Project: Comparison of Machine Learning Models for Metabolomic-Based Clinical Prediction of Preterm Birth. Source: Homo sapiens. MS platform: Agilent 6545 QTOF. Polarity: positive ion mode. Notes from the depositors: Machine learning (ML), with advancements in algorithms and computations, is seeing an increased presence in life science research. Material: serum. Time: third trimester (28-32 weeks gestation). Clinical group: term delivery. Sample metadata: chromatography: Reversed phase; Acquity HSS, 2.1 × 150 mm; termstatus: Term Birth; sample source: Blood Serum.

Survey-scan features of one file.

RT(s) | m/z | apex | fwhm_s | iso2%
310 | 211.130 | 7.5e2 | 5 | -
311 | 266.003 | 5.8e2 | 3 | -
311 | 269.098 | 2.9e3 | 3 | -
311 | 150.091 | 1.1e3 | 5 | -
311 | 256.165 | 8.4e2 | 4 | -
311 | 583.329 | 1.9e3 | 3 | -
311 | 206.081 | 5.5e2 | 4 | -
312 | 406.215 | 1.6e3 | 3 | -
312 | 405.208 | 1.5e3 | 8 | -
312 | 131.085 | 7.5e2 | 4 | -
312 | 240.120 | 1.1e3 | 3 | -
312 | 608.375 | 6.4e2 | 4 | -
312 | 553.318 | 1.0e3 | 5 | -
312 | 164.104 | 8.3e2 | 3 | -
313 | 210.065 | 3.3e3 | 3 | 29
313 | 210.111 | 5.8e2 | 4 | -
313 | 107.513 | 5.5e2 | 4 | -
313 | 135.044 | 1.1e3 | 3 | -
313 | 299.182 | 1.1e3 | 7 | -
313 | 222.148 | 6.6e2 | 4 | -
313 | 263.125 | 6.7e2 | 4 | -
314 | 207.099 | 4.2e3 | 4 | -
314 | 317.192 | 3.3e3 | 9 | -
315 | 291.111 | 2.1e3 | 11 | -
315 | 207.159 | 1.7e3 | 11 | -
315 | 123.057 | 1.6e3 | 11 | -
315 | 736.731 | 6.3e2 | 3 | -
316 | 316.172 | 1.5e3 | 5 | -
316 | 728.749 | 7.8e2 | 4 | -
316 | 725.743 | 6.0e2 | 3 | -
316 | 130.122 | 4.1e3 | 3 | -
316 | 283.114 | 2.2e3 | 4 | -
316 | 243.120 | 1.3e3 | 6 | -
316 | 428.229 | 9.0e2 | 3 | -
316 | 731.757 | 8.5e2 | 4 | -
317 | 222.110 | 6.7e2 | 4 | -
317 | 297.130 | 2.5e3 | 4 | -
317 | 279.120 | 1.5e3 | 5 | -
317 | 295.151 | 7.9e2 | 14 | -
317 | 497.308 | 1.1e3 | 7 | -
318 | 386.240 | 1.3e3 | 5 | -
318 | 231.158 | 3.5e3 | 3 | -
318 | 208.130 | 2.7e3 | 5 | -
318 | 206.115 | 1.6e3 | 4 | -
318 | 144.062 | 8.2e2 | 4 | -
319 | 343.171 | 4.2e3 | 6 | -
319 | 261.109 | 2.5e3 | 3 | -
319 | 341.110 | 5.8e2 | 4 | -
320 | 186.149 | 6.9e2 | 8 | -
320 | 327.176 | 6.7e2 | 10 | -
320 | 450.241 | 1.1e3 | 3 | -
320 | 267.156 | 9.4e2 | 4 | -
321 | 231.022 | 1.3e3 | 3 | -
321 | 218.093 | 5.6e2 | 3 | -
321 | 223.093 | 2.2e3 | 7 | -
321 | 321.130 | 1.3e3 | 8 | -
321 | 449.234 | 1.2e3 | 7 | -
321 | 245.114 | 1.0e3 | 5 | -
322 | 719.444 | 6.0e2 | 4 | -
322 | 325.124 | 2.2e3 | 4 | -
323 | 194.086 | 1.2e3 | 12 | -
323 | 163.073 | 7.1e2 | 3 | -
324 | 218.211 | 2.2e3 | 3 | -
324 | 215.065 | 1.3e3 | 8 | -
324 | 153.091 | 7.4e2 | 15 | -
324 | 285.130 | 1.9e3 | 4 | -
324 | 472.256 | 7.5e2 | 3 | -
325 | 272.185 | 1.8e3 | 3 | -
325 | 223.130 | 1.5e3 | 3 | -
325 | 207.099 | 1.8e3 | 4 | -
325 | 197.117 | 1.7e3 | 3 | -
325 | 631.242 | 7.2e2 | 3 | -
325 | 331.171 | 7.2e2 | 12 | -
325 | 209.048 | 6.1e2 | 12 | -
326 | 619.750 | 1.6e3 | 3 | -
326 | 638.723 | 1.4e3 | 4 | -
326 | 197.079 | 1.3e3 | 3 | -
326 | 523.307 | 3.4e3 | 6 | -
326 | 237.109 | 2.0e3 | 4 | -
326 | 630.740 | 8.6e2 | 3 | -
326 | 359.203 | 6.4e2 | 9 | -
327 | 163.133 | 4.1e3 | 3 | -
327 | 247.086 | 1.5e3 | 4 | -
327 | 101.043 | 1.0e3 | 4 | -
327 | 107.070 | 8.4e2 | 4 | -
327 | 145.017 | 6.9e2 | 3 | -
327 | 209.114 | 1.3e3 | 6 | -
327 | 121.557 | 6.4e2 | 3 | -
327 | 221.078 | 5.7e2 | 4 | -
328 | 425.300 | 2.3e3 | 3 | -
328 | 373.182 | 1.4e3 | 3 | -
328 | 494.267 | 9.8e2 | 3 | -
328 | 493.260 | 8.6e2 | 7 | -
328 | 241.104 | 6.8e2 | 6 | -
329 | 608.376 | 7.2e2 | 5 | -
329 | 359.007 | 5.9e2 | 3 | -
329 | 241.204 | 2.4e3 | 3 | -
329 | 223.169 | 2.0e3 | 4 | -
329 | 227.161 | 7.2e2 | 3 | -
329 | 287.146 | 3.6e3 | 3 | -
329 | 123.081 | 9.9e2 | 5 | -
329 | 237.111 | 9.8e2 | 4 | -
329 | 182.190 | 9.1e2 | 3 | -
329 | 386.240 | 7.4e2 | 4 | -
330 | 191.068 | 2.3e3 | 4 | -
330 | 279.120 | 1.5e3 | 8 | -
330 | 343.171 | 2.5e3 | 4 | -
330 | 253.104 | 5.9e2 | 14 | -
330 | 134.547 | 2.6e3 | 4 | -
330 | 125.095 | 8.3e2 | 4 | -
331 | 211.094 | 3.3e3 | 3 | -
331 | 227.059 | 2.0e3 | 4 | -
331 | 233.076 | 1.9e3 | 3 | -
331 | 139.007 | 1.3e3 | 3 | -
331 | 171.101 | 1.1e3 | 4 | -
331 | 125.541 | 9.8e2 | 4 | -
331 | 208.085 | 9.0e2 | 2 | -
331 | 268.085 | 7.8e2 | 4 | -
331 | 291.180 | 6.2e2 | 3 | -
331 | 180.033 | 5.8e2 | 4 | -
331 | 415.162 | 5.8e2 | 2 | -
331 | 719.444 | 5.5e2 | 10 | -
331 | 253.141 | 3.7e3 | 3 | -
331 | 227.125 | 2.4e3 | 4 | -
331 | 165.067 | 1.0e3 | 3 | -
331 | 214.143 | 8.3e2 | 3 | -
331 | 516.281 | 6.3e2 | 3 | -
332 | 341.110 | 6.0e2 | 3 | -
332 | 406.248 | 1.9e3 | 9 | -
332 | 567.333 | 2.0e3 | 6 | -
332 | 215.127 | 1.6e3 | 4 | -
332 | 223.093 | 1.5e3 | 5 | -
332 | 233.138 | 7.8e2 | 4 | -
333 | 299.182 | 1.1e3 | 8 | -
333 | 497.308 | 9.1e2 | 5 | -
333 | 277.102 | 7.5e2 | 5 | -
333 | 156.560 | 7.1e2 | 4 | -
333 | 178.087 | 9.1e2 | 3 | -
333 | 375.197 | 8.4e2 | 11 | -
334 | 225.146 | 8.9e2 | 5 | -
334 | 538.293 | 7.8e2 | 4 | -
335 | 160.991 | 1.8e3 | 3 | -
335 | 101.060 | 1.4e3 | 6 | -
335 | 235.154 | 1.3e3 | 7 | -
335 | 137.054 | 7.7e2 | 5 | -
335 | 329.156 | 6.2e2 | 10 | -
335 | 269.135 | 2.5e3 | 7 | -
335 | 283.151 | 1.9e3 | 4 | -
335 | 202.017 | 1.0e3 | 3 | -
335 | 208.035 | 7.7e2 | 3 | -
335 | 223.130 | 1.3e3 | 12 | -
335 | 239.125 | 1.2e3 | 6 | -
336 | 197.115 | 1.6e3 | 5 | -
337 | 281.099 | 1.5e3 | 4 | -
337 | 611.359 | 1.2e3 | 6 | -
337 | 403.229 | 6.8e2 | 11 | -
337 | 271.115 | 3.8e3 | 4 | -
337 | 249.109 | 3.0e3 | 8 | -
337 | 221.078 | 3.0e3 | 3 | -
337 | 205.083 | 1.4e3 | 9 | -
337 | 245.174 | 1.1e3 | 3 | -
337 | 208.130 | 8.6e2 | 5 | -
337 | 351.110 | 8.1e2 | 3 | -
337 | 109.101 | 6.6e2 | 5 | -
337 | 311.145 | 6.2e2 | 7 | -
338 | 235.092 | 1.9e3 | 4 | -
338 | 267.120 | 1.2e3 | 13 | -
338 | 345.187 | 9.4e2 | 6 | -
338 | 117.091 | 9.3e2 | 3 | -
338 | 218.087 | 8.1e2 | 4 | -
338 | 112.028 | 5.7e2 | 5 | -
338 | 191.128 | 3.7e3 | 3 | -
338 | 99.080 | 2.9e3 | 4 | -
338 | 465.199 | 1.6e3 | 3 | -
338 | 202.113 | 1.2e3 | 3 | -
338 | 71.085 | 1.2e3 | 4 | -
338 | 238.141 | 8.9e2 | 3 | -
338 | 112.991 | 6.6e2 | 4 | -
338 | 136.056 | 6.5e2 | 4 | -
338 | 156.068 | 6.4e2 | 4 | -
338 | 223.048 | 6.3e2 | 3 | -
338 | 86.518 | 6.3e2 | 10 | -
338 | 201.096 | 5.7e2 | 3 | -
338 | 172.028 | 2.1e3 | 4 | -
338 | 161.065 | 1.6e3 | 5 | -
338 | 188.000 | 1.5e3 | 4 | -
338 | 482.190 | 8.5e2 | 3 | -
338 | 217.081 | 7.7e2 | 5 | -
338 | 434.158 | 7.0e2 | 2 | -
338 | 247.086 | 6.8e2 | 2 | -
339 | 292.070 | 2.9e3 | 4 | -
340 | 177.089 | 2.2e3 | 4 | -
340 | 186.221 | 1.1e3 | 4 | -
340 | 167.118 | 9.3e2 | 4 | -
340 | 419.224 | 1.2e3 | 9 | -
340 | 184.206 | 1.0e3 | 3 | -
340 | 234.112 | 9.3e2 | 4 | -
341 | 128.107 | 1.3e3 | 4 | -
342 | 447.255 | 5.8e2 | 8 | -
342 | 181.120 | 8.9e2 | 3 | -
342 | 239.162 | 8.6e2 | 8 | -
342 | 655.385 | 6.5e2 | 6 | -
343 | 142.122 | 8.1e2 | 6 | -
343 | 207.159 | 1.8e3 | 3 | -
344 | 192.065 | 8.7e2 | 3 | -
344 | 176.070 | 7.9e2 | 3 | -
344 | 267.156 | 6.1e2 | 5 | -
344 | 247.153 | 6.8e2 | 4 | -
344 | 280.164 | 6.2e2 | 3 | -
345 | 228.195 | 8.9e2 | 3 | -
345 | 463.250 | 1.2e3 | 9 | -
346 | 151.070 | 1.6e3 | 3 | -
346 | 253.140 | 1.6e3 | 6 | -
346 | 263.185 | 6.1e2 | 3 | -
346 | 358.190 | 6.0e2 | 6 | -
346 | 153.127 | 1.4e3 | 3 | -
346 | 135.117 | 9.5e2 | 3 | -
346 | 227.164 | 9.0e2 | 3 | -
346 | 224.126 | 6.0e2 | 3 | -
346 | 206.562 | 5.9e2 | 3 | -
346 | 333.214 | 5.8e2 | 7 | -
346 | 263.125 | 5.9e2 | 22 | -
346 | 210.111 | 3.0e3 | 3 | -
346 | 301.117 | 2.0e3 | 3 | 14
346 | 98.984 | 1.7e3 | 4 | -
347 | 315.176 | 7.4e2 | 5 | -
347 | 310.200 | 1.1e3 | 6 | -
347 | 309.226 | 7.9e2 | 6 | -
348 | 309.129 | 6.9e2 | 4 | -
348 | 301.161 | 9.0e2 | 9 | -
348 | 238.142 | 6.7e2 | 3 | -
349 | 249.109 | 2.1e3 | 3 | -
349 | 200.128 | 1.6e3 | 3 | -
349 | 314.232 | 1.2e3 | 2 | -
349 | 327.176 | 9.9e2 | 4 | -
349 | 359.007 | 8.7e2 | 3 | -
349 | 203.104 | 5.6e2 | 3 | -
349 | 241.140 | 2.2e3 | 5 | -
349 | 274.141 | 2.1e3 | 3 | -
349 | 300.216 | 8.2e2 | 3 | -
349 | 269.099 | 7.1e2 | 6 | -
349 | 507.276 | 6.9e2 | 11 | -
349 | 341.189 | 7.1e2 | 4 | -
349 | 225.110 | 5.7e2 | 11 | -
350 | 235.091 | 2.7e3 | 7 | -
350 | 311.145 | 2.2e3 | 5 | -
350 | 246.130 | 1.3e3 | 4 | -
350 | 251.088 | 8.3e2 | 8 | -
350 | 276.083 | 2.2e3 | 6 | -
350 | 314.147 | 6.2e2 | 4 | -
350 | 296.107 | 5.9e2 | 4 | -
350 | 302.156 | 5.6e2 | 4 | -
350 | 337.093 | 3.0e3 | 4 | 21
350 | 155.038 | 2.8e3 | 5 | -
350 | 343.067 | 2.5e3 | 4 | -
350 | 419.194 | 2.4e3 | 4 | -
350 | 360.056 | 2.2e3 | 4 | -
350 | 281.097 | 2.0e3 | 4 | -
350 | 107.966 | 1.9e3 | 3 | -
350 | 345.157 | 9.4e2 | 4 | -
350 | 231.106 | 7.7e2 | 4 | -
350 | 140.068 | 6.8e2 | 8 | -
350 | 220.086 | 6.8e2 | 4 | -
350 | 189.050 | 6.7e2 | 4 | -
351 | 425.211 | 3.9e3 | 3 | -
351 | 202.113 | 3.4e3 | 4 | -
351 | 223.048 | 2.7e3 | 4 | -
351 | 188.000 | 2.7e3 | 7 | -
351 | 229.075 | 2.1e3 | 4 | -
351 | 219.089 | 1.5e3 | 4 | -
351 | 291.051 | 1.4e3 | 5 | -
351 | 403.228 | 1.3e3 | 4 | -
351 | 327.142 | 8.8e2 | 4 | -
351 | 550.176 | 6.8e2 | 3 | -
351 | 469.192 | 6.8e2 | 4 | -
351 | 331.616 | 6.3e2 | 3 | -
351 | 263.057 | 6.2e2 | 4 | -
351 | 432.162 | 6.0e2 | 3 | -
351 | 533.186 | 5.6e2 | 4 | -
351 | 321.121 | 3.7e3 | 4 | -
351 | 212.098 | 3.5e3 | 4 | -
351 | 297.061 | 1.9e3 | 4 | -
351 | 313.148 | 1.6e3 | 4 | -
351 | 117.091 | 1.4e3 | 4 | -
351 | 298.173 | 1.4e3 | 4 | -
351 | 377.046 | 1.2e3 | 6 | -
351 | 324.134 | 1.1e3 | 5 | -
351 | 455.170 | 1.1e3 | 4 | -
351 | 190.001 | 9.7e2 | 5 | -
351 | 203.110 | 7.7e2 | 7 | -
351 | 456.140 | 7.3e2 | 3 | -
352 | 203.065 | 6.8e2 | 3 | -
352 | 263.132 | 6.8e2 | 2 | -
353 | 237.109 | 1.7e3 | 7 | -
353 | 156.068 | 9.1e2 | 6 | -
353 | 581.349 | 3.7e3 | 7 | -
353 | 329.192 | 2.7e3 | 6 | -
353 | 283.151 | 2.0e3 | 4 | -
353 | 71.086 | 1.6e3 | 9 | -
353 | 241.104 | 1.3e3 | 4 | -
353 | 281.135 | 8.2e2 | 14 | -
353 | 290.044 | 7.2e2 | 8 | -
353 | 172.028 | 2.7e3 | 9 | -
353 | 136.056 | 1.4e3 | 9 | -
353 | 265.103 | 1.3e3 | 4 | -
353 | 196.130 | 1.2e3 | 4 | -
353 | 336.085 | 5.6e2 | 7 | -
354 | 161.065 | 1.6e3 | 10 | -
354 | 112.991 | 9.1e2 | 8 | -
354 | 253.104 | 5.8e2 | 8 | -
354 | 259.151 | 1.1e3 | 3 | -
354 | 123.081 | 9.4e2 | 5 | -
354 | 86.518 | 6.4e2 | 7 | -
355 | 156.138 | 1.1e3 | 3 | -
355 | 285.130 | 5.7e2 | 4 | -
355 | 377.107 | 6.6e2 | 4 | -
355 | 376.169 | 5.8e2 | 2 | -
356 | 301.117 | 2.2e3 | 4 | -
356 | 229.141 | 2.7e3 | 4 | -
356 | 251.125 | 1.6e3 | 8 | -
356 | 374.213 | 1.8e3 | 5 | -
356 | 179.105 | 1.7e3 | 4 | -
356 | 273.166 | 1.6e3 | 4 | -
356 | 299.140 | 1.5e3 | 6 | -
356 | 551.302 | 8.3e2 | 8 | -
357 | 233.078 | 3.8e3 | 3 | -
357 | 279.155 | 1.0e3 | 8 | -
357 | 223.130 | 2.8e3 | 4 | -
357 | 223.093 | 9.6e2 | 6 | -
357 | 152.016 | 9.2e2 | 4 | -
358 | 625.375 | 2.5e3 | 7 | -
358 | 289.141 | 7.3e2 | 4 | -
358 | 327.177 | 1.2e3 | 4 | -
358 | 195.099 | 1.6e3 | 4 | -
358 | 209.078 | 1.2e3 | 5 | -
359 | 287.182 | 1.7e3 | 5 | -
359 | 157.122 | 6.5e2 | 4 | -
359 | 139.112 | 1.4e3 | 3 | -
360 | 144.139 | 2.0e3 | 4 | -
360 | 224.126 | 8.0e2 | 5 | -
360 | 595.328 | 6.4e2 | 7 | -
361 | 343.172 | 5.5e2 | 5 | -
361 | 669.401 | 1.2e3 | 7 | -
361 | 346.195 | 9.4e2 | 7 | -
362 | 280.018 | 1.5e3 | 3 | -
362 | 295.151 | 1.3e3 | 5 | -
362 | 149.023 | 9.6e2 | 4 | -
363 | 203.104 | 3.6e3 | 4 | -
363 | 295.189 | 6.6e2 | 4 | -
364 | 464.290 | 1.5e3 | 9 | -
364 | 261.103 | 9.2e2 | 3 | -
364 | 198.148 | 5.6e2 | 4 | -
365 | 177.148 | 9.6e2 | 4 | -
365 | 108.051 | 7.1e2 | 4 | -
365 | 309.130 | 2.0e3 | 4 | -
365 | 291.117 | 1.7e3 | 4 | -
365 | 163.568 | 1.5e3 | 4 | -
365 | 265.140 | 1.4e3 | 18 | -
365 | 247.153 | 1.3e3 | 5 | -
365 | 368.208 | 1.0e3 | 8 | -
365 | 143.054 | 9.3e2 | 4 | -
365 | 313.161 | 5.8e2 | 9 | -
366 | 317.192 | 1.1e3 | 3 | -
366 | 508.316 | 1.6e3 | 9 | -
366 | 251.125 | 1.3e3 | 16 | -
366 | 285.101 | 7.1e2 | 3 | -
366 | 253.105 | 6.0e2 | 4 | -
366 | 713.427 | 5.5e2 | 7 | -
367 | 315.156 | 6.3e2 | 3 | -
367 | 239.161 | 1.9e3 | 4 | -
367 | 283.151 | 3.4e3 | 4 | -
367 | 390.221 | 8.4e2 | 8 | -
368 | 271.150 | 3.0e3 | 4 | -
368 | 253.140 | 1.5e3 | 7 | -
368 | 255.119 | 8.6e2 | 4 | -
369 | 225.110 | 1.2e3 | 4 | -
369 | 433.239 | 7.2e2 | 10 | -
369 | 141.554 | 5.7e2 | 2 | -
369 | 296.146 | 7.3e2 | 6 | -
369 | 164.108 | 6.5e2 | 4 | -
369 | 315.176 | 5.6e2 | 6 | -
369 | 202.099 | 1.4e3 | 4 | -
370 | 204.099 | 3.9e3 | 4 | -
370 | 224.081 | 5.7e2 | 3 | -
370 | 285.095 | 2.7e3 | 3 | -
371 | 125.095 | 1.1e3 | 4 | -
371 | 343.171 | 6.7e2 | 4 | -
371 | 339.177 | 5.9e2 | 8 | -
371 | 347.159 | 2.6e3 | 3 | -
371 | 211.094 | 2.4e3 | 4 | -
371 | 233.075 | 1.2e3 | 4 | -
371 | 412.234 | 7.1e2 | 8 | -
372 | 303.119 | 2.6e3 | 4 | -
372 | 134.546 | 1.0e3 | 4 | -
372 | 227.059 | 6.6e2 | 3 | -
372 | 477.265 | 7.6e2 | 9 | -
374 | 233.114 | 1.7e3 | 6 | -
374 | 357.187 | 3.6e3 | 3 | -
374 | 361.218 | 7.7e2 | 3 | -
374 | 236.128 | 7.4e2 | 4 | -
